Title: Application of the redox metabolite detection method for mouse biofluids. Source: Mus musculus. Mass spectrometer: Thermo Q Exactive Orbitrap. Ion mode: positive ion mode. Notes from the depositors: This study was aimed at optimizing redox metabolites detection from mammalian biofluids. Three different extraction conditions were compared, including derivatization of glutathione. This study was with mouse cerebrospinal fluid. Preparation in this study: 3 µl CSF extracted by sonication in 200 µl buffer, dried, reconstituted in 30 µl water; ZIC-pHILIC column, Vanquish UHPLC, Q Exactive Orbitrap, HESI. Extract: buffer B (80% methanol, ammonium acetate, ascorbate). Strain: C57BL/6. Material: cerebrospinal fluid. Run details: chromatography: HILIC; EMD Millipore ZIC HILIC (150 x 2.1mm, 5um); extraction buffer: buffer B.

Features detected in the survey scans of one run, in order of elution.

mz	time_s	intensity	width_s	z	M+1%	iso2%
284.331	376	1.8e4	12	-	-	-
248.977	378	7.7e4	26	-	-	-
142.097	378	5.8e4	21	-	-	-
250.051	378	3.3e4	29	-	-	-
180.159	378	2.7e4	187	-	-	-
140.047	378	2.5e4	23	-	-	-
590.997	378	2.5e4	12	-	-	-
137.096	378	2.0e4	18	-	-	-
192.050	378	1.9e4	14	-	-	-
653.030	378	1.7e4	11	-	-	-
116.016	380	2.5e4	39	-	-	-
186.040	380	2.2e4	11	-	-	-
268.190	380	2.0e4	15	-	-	-
849.771	380	1.8e4	14	-	-	-
490.400	380	1.7e4	15	-	-	-
166.107	381	4.5e4	24	-	-	-
204.050	381	3.7e4	17	-	-	-
466.918	381	2.9e4	20	-	-	-
207.076	381	1.9e4	11	-	-	-
275.123	383	2.1e4	14	-	-	-
215.066	384	4.3e4	18	-	-	-
198.112	384	3.0e4	127	-	-	-
832.238	384	1.9e4	18	-	-	-
449.293	384	1.9e4	11	-	-	-
314.146	384	1.8e4	11	-	-	-
372.319	384	1.5e4	9	-	-	-
138.055	386	6.6e4	45	-	-	-
98.984	386	4.9e4	80	-	-	-
556.441	386	3.4e4	65	-	-	-
247.226	386	2.5e4	167	-	-	-
211.180	386	2.2e4	33	-	-	-
334.338	386	2.2e4	60	-	-	-
489.360	386	2.2e4	11	-	-	-
193.083	386	2.2e4	20	-	-	-
215.164	386	2.1e4	48	-	-	-
125.037	386	2.1e4	35	-	-	-
361.222	386	2.0e4	21	-	-	-
270.315	386	1.9e4	21	-	-	-
293.174	386	1.9e4	23	-	-	-
247.092	386	1.8e4	15	-	-	-
